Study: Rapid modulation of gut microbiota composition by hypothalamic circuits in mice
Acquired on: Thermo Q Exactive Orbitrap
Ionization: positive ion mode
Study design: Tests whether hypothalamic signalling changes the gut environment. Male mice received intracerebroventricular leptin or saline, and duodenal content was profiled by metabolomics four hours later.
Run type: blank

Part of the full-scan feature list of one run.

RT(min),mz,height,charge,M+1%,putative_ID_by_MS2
6.86,72.0808,4.6e5,-,-,
6.91,105.0424,1.2e6,-,-,C4H6N2Na+
6.91,82.0482,7.1e5,-,-,
7.02,84.0575,9.3e5,-,-,
7.12,74.0601,7.0e7,1,0,
7.12,114.0662,4.3e6,-,-,C4H8N3O+
7.18,74.0601,8.8e7,1,0,
7.18,81.0448,1.8e7,-,-,C4H5N2+
7.18,95.0603,7.5e6,-,-,C5H7N2+
7.18,84.0807,6.0e6,1,6,
7.18,144.9821,4.7e6,-,-,
7.18,130.1590,3.5e6,-,-,
7.18,75.0634,3.0e6,1,7,
7.18,146.9803,2.1e6,1,5,
7.18,116.0706,1.3e6,-,-,C5H10NO2+
7.18,60.0447,1.1e6,-,-,
7.18,104.0705,6.9e5,-,-,
7.18,72.0809,4.6e5,-,-,
7.23,74.0964,4.8e6,1,5,
7.23,83.0807,4.2e5,-,-,
7.28,74.0965,2.5e6,1,9,
7.34,81.0448,1.7e7,1,5,C4H5N2+
7.39,84.0807,5.4e6,-,-,
7.39,114.0662,4.3e6,-,-,C4H8N3O+
7.39,116.0706,1.2e6,-,-,C5H10NO2+
7.39,137.0458,6.8e5,-,-,
7.45,100.0757,3.6e6,1,6,
7.50,95.0604,7.7e6,1,6,C5H7N2+
7.55,81.0448,1.8e7,1,5,
7.55,84.0807,5.1e6,-,-,
7.55,90.0913,3.5e6,-,-,
7.55,132.1019,3.3e6,-,-,
7.55,90.0549,2.0e6,-,-,
7.55,123.0552,1.2e6,1,8,C6H7N2O+
7.55,83.0630,8.3e5,-,-,
7.55,67.0418,4.5e5,-,-,
7.61,137.0458,7.2e5,-,-,
7.66,84.0576,8.4e5,-,-,
7.77,74.0965,2.4e6,-,-,
7.77,105.0423,1.7e6,-,-,C4H6N2Na+
7.77,73.0761,7.1e5,-,-,
7.93,60.0447,7.0e5,-,-,
7.98,84.0808,3.3e6,-,-,C5H10N+
7.98,64.0160,2.1e6,-,-,
8.09,132.1019,4.0e6,-,-,
8.09,146.9803,1.8e6,-,-,
8.09,82.0481,8.9e5,-,-,
8.09,110.0200,5.8e5,-,-,
8.25,130.1087,1.2e6,-,-,
8.41,74.0965,2.2e6,-,-,
8.41,130.1590,2.0e6,-,-,
8.41,141.1134,1.1e6,-,-,
8.46,151.0614,2.7e6,-,-,C6H7N4O+
8.46,130.0863,1.6e6,-,-,
8.46,104.0706,1.0e6,-,-,C4H10NO2+
8.46,137.0458,7.8e5,-,-,
8.52,72.0809,4.1e5,-,-,
8.57,83.0604,9.3e7,1,5,
8.57,81.0448,2.0e7,1,4,C4H5N2+
8.57,90.0913,3.9e6,-,-,
8.57,130.1590,1.4e6,-,-,
8.57,104.1069,1.1e6,1,6,C5H14NO+
8.57,108.0682,6.5e5,-,-,
8.57,96.0637,4.8e5,-,-,
8.57,213.9828,4.3e5,-,-,
8.62,132.1019,3.7e6,-,-,
8.68,90.0550,3.4e6,-,-,
8.68,84.0807,2.4e6,-,-,
8.78,130.1087,7.4e5,1,5,
8.89,84.0807,1.9e6,-,-,C5H10N+
8.94,132.1019,2.9e6,-,-,
8.94,130.0863,1.4e6,-,-,
8.94,102.0913,5.5e5,-,-,
9.00,105.0423,3.5e6,-,-,C4H6N2Na+
9.00,64.0160,3.2e6,1,3,
9.00,146.1176,2.6e6,1,7,C7H16NO2+
9.00,104.0706,7.2e5,-,-,C4H10NO2+
9.00,96.0637,4.9e5,-,-,
9.10,60.0640,1.6e6,-,-,
9.10,60.0577,5.8e5,-,-,
9.16,64.0161,1.2e6,-,-,
9.21,90.0913,4.5e6,-,-,
9.21,82.0481,8.6e5,-,-,
9.26,83.0604,8.0e7,-,-,
9.43,81.0448,2.0e7,-,-,C4H5N2+
9.43,83.0630,5.4e5,-,-,
9.43,88.0393,4.3e5,-,-,C3H6NO2+
9.48,83.0604,7.0e7,-,-,
9.48,105.0423,3.7e6,-,-,C4H6N2Na+
9.48,64.0160,3.6e6,-,-,
9.48,90.0550,1.8e6,-,-,
9.48,74.0965,1.2e6,-,-,
9.48,136.0618,4.8e5,-,-,C5H6N5+
9.48,96.0637,4.7e5,-,-,
9.48,104.1070,4.4e5,1,5,C5H14NO+
9.54,132.1019,2.7e6,-,-,
9.54,79.9898,7.1e5,-,-,
9.54,84.0574,6.1e5,-,-,
9.54,83.0580,5.6e5,-,-,
9.59,104.0706,8.0e5,1,5,
9.59,136.0968,5.2e5,1,5,
9.80,83.0604,6.4e7,-,-,
9.80,120.1019,7.6e5,-,-,
9.80,139.0502,4.0e5,1,7,C6H7N2O2+
9.86,81.0448,2.0e7,-,-,C4H5N2+
9.86,74.0965,1.2e6,-,-,
9.86,94.0525,5.5e5,-,-,
9.91,90.0550,2.7e6,-,-,
9.96,141.1134,7.3e6,1,7,
9.96,90.0913,3.9e6,-,-,
9.96,104.0706,7.5e5,-,-,
9.96,137.0458,6.8e5,-,-,
9.96,96.0637,5.0e5,-,-,
9.96,67.0418,4.8e5,-,-,
10.07,182.9851,2.2e6,1,5,
10.18,84.0637,3.3e6,-,-,
10.23,60.0559,1.1e6,-,-,
10.34,79.9898,2.0e6,-,-,
10.45,81.0448,2.1e7,-,-,
10.45,123.9407,7.7e5,-,-,
10.55,84.0636,3.1e6,-,-,
10.55,79.9898,2.9e6,1,2,
10.55,74.0965,1.7e6,-,-,
10.55,104.0706,7.2e5,1,5,
10.61,81.0448,2.2e7,-,-,
10.66,67.0418,4.8e5,1,7,
10.71,83.0604,6.5e7,1,5,
10.71,108.0682,6.2e5,-,-,
10.71,94.0525,5.9e5,-,-,
10.71,84.0574,5.4e5,-,-,
10.71,328.3206,4.8e5,1,23,C20H42NO2+
10.77,95.0604,8.8e6,1,6,C5H7N2+
10.77,90.0913,4.1e6,-,-,
10.77,82.0481,9.7e5,-,-,
10.82,105.0423,5.5e6,-,-,
10.82,130.1590,8.8e5,-,-,
10.82,352.3206,5.8e5,1,26,
10.87,146.9803,1.6e6,-,-,
10.87,79.9898,1.2e6,-,-,
11.03,114.0662,6.5e6,-,-,C4H8N3O+
11.03,132.1019,3.9e6,-,-,C6H14NO2+
11.03,90.0550,3.6e6,-,-,
11.03,116.0706,1.6e6,-,-,C5H10NO2+
11.03,122.0844,7.5e5,-,-,
11.09,74.0965,1.4e6,-,-,
11.09,137.0458,9.1e5,-,-,C5H5N4O+
11.09,96.0637,4.5e5,-,-,
11.14,151.0614,2.9e6,-,-,C6H7N4O+
11.14,104.0706,1.0e6,1,4,
11.14,84.0574,5.2e5,-,-,
11.25,81.0449,1.3e7,1,7,C4H5N2+
11.25,64.0160,7.3e6,-,-,
11.41,108.0682,5.5e5,-,-,
11.57,84.0637,2.9e6,-,-,
11.62,90.0550,2.4e6,-,-,
11.62,83.0578,4.5e5,-,-,
11.68,74.0965,1.2e6,-,-,
11.68,104.0706,9.5e5,1,4,
11.68,175.9542,4.7e5,-,-,
11.73,83.0604,5.9e7,1,5,
11.73,81.0448,1.9e7,-,-,
11.73,151.0614,3.2e6,1,7,C6H7N4O+
11.73,226.9513,1.4e6,1,4,
11.73,158.9640,1.4e6,-,-,
11.73,90.9766,9.8e5,-,-,
11.73,130.1590,7.6e5,-,-,
11.78,105.0423,9.0e6,-,-,C4H6N2Na+
11.78,64.0160,8.5e6,1,3,
11.78,137.0458,9.3e5,-,-,
11.78,79.9898,6.0e5,-,-,
11.78,243.9414,5.1e5,-,-,
11.78,94.0525,5.0e5,-,-,
11.78,84.0574,4.6e5,-,-,
11.94,151.0614,2.2e6,-,-,C6H7N4O+
11.94,82.0481,8.8e5,-,-,
11.99,90.0550,3.7e6,-,-,
11.99,74.0965,1.1e6,-,-,
11.99,294.9386,5.5e5,-,-,
12.21,114.0662,4.6e6,-,-,
12.21,132.1019,3.4e6,-,-,
12.21,76.0394,5.0e5,-,-,
12.26,64.0160,7.5e6,-,-,
12.26,90.9766,8.3e5,-,-,
12.26,79.9898,6.8e5,-,-,
12.31,81.0448,1.9e7,-,-,
12.31,105.0423,8.2e6,1,5,C4H6N2Na+
12.31,74.0965,1.2e6,-,-,
12.31,108.0682,5.2e5,-,-,
12.31,84.0574,4.8e5,-,-,
12.37,84.0637,3.1e6,-,-,
12.42,83.0604,6.0e7,1,4,
12.47,64.0160,5.1e6,-,-,
12.47,151.0614,2.4e6,-,-,C6H7N4O+
12.47,104.0706,1.0e6,-,-,C4H10NO2+
12.53,144.9821,2.1e6,-,-,
12.58,79.0291,6.5e5,-,-,
12.74,130.1590,8.0e5,-,-,
12.79,81.0448,1.8e7,-,-,
12.85,83.0604,5.8e7,-,-,
12.85,79.9898,6.6e5,-,-,
12.85,84.0574,5.0e5,-,-,
12.90,81.0448,1.8e7,-,-,
12.90,74.0965,1.2e6,-,-,
12.90,148.9934,7.7e5,-,-,
12.95,95.0604,6.1e6,-,-,C5H7N2+
12.95,132.1019,2.9e6,-,-,
12.95,151.0614,2.6e6,-,-,C6H7N4O+
12.95,137.0458,8.2e5,1,7,C5H5N4O+
13.01,104.0706,6.8e5,-,-,
13.16,64.0160,4.0e6,-,-,
13.32,137.0458,7.6e5,-,-,C5H5N4O+
13.32,104.0706,7.4e5,1,4,
13.32,79.9898,6.4e5,-,-,
13.38,83.0604,5.2e7,1,5,
13.38,144.9821,2.1e6,-,-,
13.38,82.0481,8.5e5,-,-,
13.38,192.9444,5.4e5,-,-,
13.38,96.0637,4.3e5,-,-,
13.43,88.0757,5.7e5,-,-,C4H10NO+
13.43,94.0526,4.7e5,-,-,
13.54,104.1070,4.8e5,-,-,C5H14NO+
13.64,137.0458,6.8e5,-,-,C5H5N4O+
13.70,81.0448,1.7e7,-,-,
13.70,105.0423,4.5e6,-,-,
13.70,79.9898,6.0e5,-,-,
13.81,100.0757,2.1e6,-,-,C5H10NO+
13.86,90.0550,2.4e6,-,-,
13.91,76.0394,4.1e5,-,-,
13.97,74.0965,1.3e6,-,-,
13.97,88.0757,6.1e5,-,-,C4H10NO+
14.02,81.0448,1.7e7,-,-,
14.13,83.0604,4.9e7,-,-,
14.13,105.0423,3.7e6,-,-,
14.13,74.0965,1.3e6,-,-,
14.18,95.0604,5.8e6,-,-,C5H7N2+
14.18,137.0458,8.8e5,-,-,
14.18,82.0481,7.0e5,-,-,
14.34,107.9668,1.7e6,-,-,
14.39,90.0550,1.6e6,-,-,
14.39,94.0525,4.7e5,-,-,
14.45,104.0706,5.1e5,-,-,
14.61,81.0448,1.6e7,1,5,
14.61,74.0965,1.4e6,-,-,
14.71,83.0604,4.9e7,-,-,
14.71,79.9898,5.8e5,-,-,
14.71,84.0574,4.6e5,-,-,
14.71,94.0526,4.3e5,-,-,
14.87,104.0706,7.2e5,-,-,
14.93,90.0550,4.5e6,1,3,
14.93,64.0160,3.1e6,-,-,
14.93,137.0458,7.7e5,-,-,
14.98,74.0965,1.4e6,-,-,
15.09,81.0448,1.5e7,1,5,
15.09,95.0604,5.5e6,1,6,C5H7N2+
15.09,88.0757,6.4e5,-,-,
15.14,122.0844,7.9e5,-,-,
15.14,76.0394,7.8e5,-,-,
15.14,150.0583,5.5e5,-,-,
15.14,115.0695,5.2e5,-,-,
15.20,83.0604,4.4e7,-,-,
15.20,104.0706,8.3e5,-,-,
15.20,141.1134,7.8e5,-,-,
15.25,74.0601,4.1e5,1,5,
15.30,104.1070,7.5e5,-,-,C5H14NO+
15.41,83.0604,4.6e7,-,-,
15.41,130.1590,6.9e5,-,-,
15.46,141.1134,6.7e5,-,-,
15.62,81.0448,1.2e7,-,-,
15.62,64.0160,2.4e6,-,-,
15.68,90.0550,1.2e6,-,-,
15.94,132.1019,9.5e6,1,6,C6H14NO2+
15.94,118.0862,6.1e6,1,5,C5H12NO2+
15.94,90.0550,5.1e6,1,3,
15.94,139.1190,1.3e6,-,-,
15.94,104.1070,1.2e6,-,-,C5H14NO+
15.94,124.1001,8.1e5,-,-,
15.94,151.0352,8.0e5,1,12,
15.94,104.0706,7.3e5,-,-,
15.94,62.0603,7.1e5,-,-,
15.94,123.0552,6.6e5,-,-,C6H7N2O+
15.94,72.0808,5.9e5,-,-,
16.00,79.9898,5.3e5,-,-,
16.10,83.0604,4.6e7,-,-,
16.16,130.1590,6.7e5,-,-,
16.21,166.0862,1.8e6,-,-,Phenylalanine; C9H11NO2 [M+H]+
16.21,122.0844,9.0e5,-,-,
16.21,150.0583,7.9e5,-,-,
16.37,81.0448,1.5e7,-,-,
16.37,74.0965,1.4e6,-,-,
16.42,84.0574,4.0e5,-,-,
16.48,104.0706,7.3e5,-,-,
16.53,83.0603,5.1e7,1,5,
16.53,130.1590,7.3e5,-,-,
16.53,141.1134,7.0e5,-,-,
16.53,79.9898,5.7e5,-,-,
16.58,82.0481,6.9e5,-,-,
16.69,122.0844,1.1e6,-,-,
16.74,105.0423,3.4e6,-,-,C4H6N2Na+
16.74,64.0160,3.2e6,-,-,
16.74,116.0706,2.3e6,1,5,
16.74,166.0862,1.7e6,1,10,Phenylalanine; C9H11NO2 [M+H]+
16.74,150.0583,7.8e5,-,-,
16.74,120.0655,6.7e5,-,-,
16.80,74.0965,1.5e6,-,-,
16.85,84.0637,2.1e6,-,-,
16.85,137.0458,1.1e6,-,-,
16.85,130.1590,7.0e5,-,-,
16.85,88.0757,6.9e5,-,-,C4H10NO+
16.85,74.0601,5.0e5,-,-,
16.90,115.0695,5.7e5,-,-,
16.96,76.0393,1.4e6,-,-,
16.96,104.0706,6.8e5,-,-,
16.96,122.0844,6.5e5,-,-,
17.17,81.0448,1.3e7,-,-,
17.17,95.0604,4.9e6,-,-,C5H7N2+
17.17,84.0637,2.5e6,-,-,
17.17,74.0965,1.5e6,-,-,
17.17,130.1590,7.1e5,-,-,
17.17,79.9898,5.9e5,-,-,
17.17,123.0552,4.2e5,-,-,
17.33,141.1134,5.9e5,-,-,
17.38,104.0706,5.6e5,-,-,
17.54,83.0604,4.7e7,-,-,
17.54,64.0160,2.8e6,-,-,
17.54,74.0965,1.5e6,-,-,
17.54,82.0481,5.7e5,-,-,
17.60,88.0757,6.6e5,-,-,
17.60,123.0552,4.2e5,-,-,
17.71,82.0481,4.7e5,-,-,
17.82,64.0160,2.4e6,-,-,
17.82,104.0706,6.3e5,-,-,
17.82,76.0393,5.5e5,-,-,
17.87,90.0549,3.5e6,-,-,
17.93,84.0638,2.1e6,-,-,
17.98,81.0448,1.3e7,1,4,
17.98,95.0603,4.6e6,-,-,C5H7N2+
17.98,144.9821,1.5e6,-,-,
18.03,74.0964,1.8e6,-,-,
18.03,130.1590,7.5e5,-,-,
18.03,104.0705,5.3e5,-,-,
18.03,123.0552,4.3e5,-,-,
18.19,76.0393,6.1e5,-,-,
18.25,114.0662,1.5e7,1,4,C4H8N3O+
18.25,90.0913,4.2e6,-,-,
18.25,151.0614,2.1e6,-,-,C6H7N4O+
18.25,137.0458,1.2e6,-,-,Hypoxanthine; C5H4N4O [M+H]+
18.25,104.0706,1.1e6,-,-,
18.25,130.1590,7.7e5,-,-,
18.25,136.0618,7.4e5,-,-,C5H6N5+
18.25,74.0601,6.6e5,-,-,
18.25,141.1134,6.4e5,-,-,
18.25,122.0844,5.1e5,-,-,
18.25,62.0603,4.8e5,-,-,
18.25,138.0913,4.1e5,-,-,C8H12NO+
18.35,105.0423,2.9e6,-,-,C4H6N2Na+
18.35,64.0160,2.8e6,-,-,
18.35,88.0757,8.2e5,-,-,C4H10NO+
18.41,83.0604,4.6e7,1,5,
18.41,123.0552,4.3e5,-,-,
18.46,90.0913,3.2e6,-,-,
18.46,79.9898,5.9e5,-,-,
18.46,141.1134,5.7e5,-,-,
18.51,82.0481,5.7e5,-,-,
18.62,76.0393,4.6e5,-,-,
18.84,83.0604,4.4e7,1,5,
18.84,81.0448,1.2e7,-,-,
18.95,76.0393,4.2e5,-,-,
19.00,64.0160,2.5e6,-,-,
19.00,130.1590,7.9e5,-,-,
19.00,74.0601,4.6e5,-,-,
19.05,83.0604,3.9e7,1,6,
19.05,74.0965,1.7e6,-,-,
19.05,88.0757,8.1e5,-,-,C4H10NO+
19.05,141.1134,5.8e5,-,-,
19.05,82.0481,5.8e5,-,-,
19.32,151.0614,1.8e6,-,-,C6H7N4O+
19.32,104.0706,7.5e5,-,-,
19.43,76.0394,4.7e5,-,-,
19.75,81.0448,1.1e7,-,-,
19.75,95.0604,4.4e6,-,-,C5H7N2+
19.75,74.0964,1.6e6,-,-,
19.80,141.1134,4.7e5,-,-,
19.85,79.9897,5.2e5,-,-,
19.91,83.0604,4.0e7,-,-,
19.91,64.0160,2.3e6,-,-,
19.96,90.0550,4.0e6,-,-,
19.96,76.0393,6.9e5,-,-,
20.12,83.0604,4.5e7,1,5,
20.12,74.0965,1.6e6,-,-,
20.12,137.0458,1.2e6,-,-,
20.12,104.0706,6.9e5,-,-,
20.12,76.0393,5.5e5,-,-,
20.12,79.9898,5.1e5,-,-,
20.12,141.1134,5.0e5,-,-,
20.33,90.0550,1.8e6,-,-,
20.33,116.0706,7.8e5,-,-,
20.33,225.0293,5.2e5,1,7,
20.33,141.1134,4.7e5,-,-,
20.39,167.0128,3.7e6,1,6,
20.39,64.0160,2.2e6,-,-,
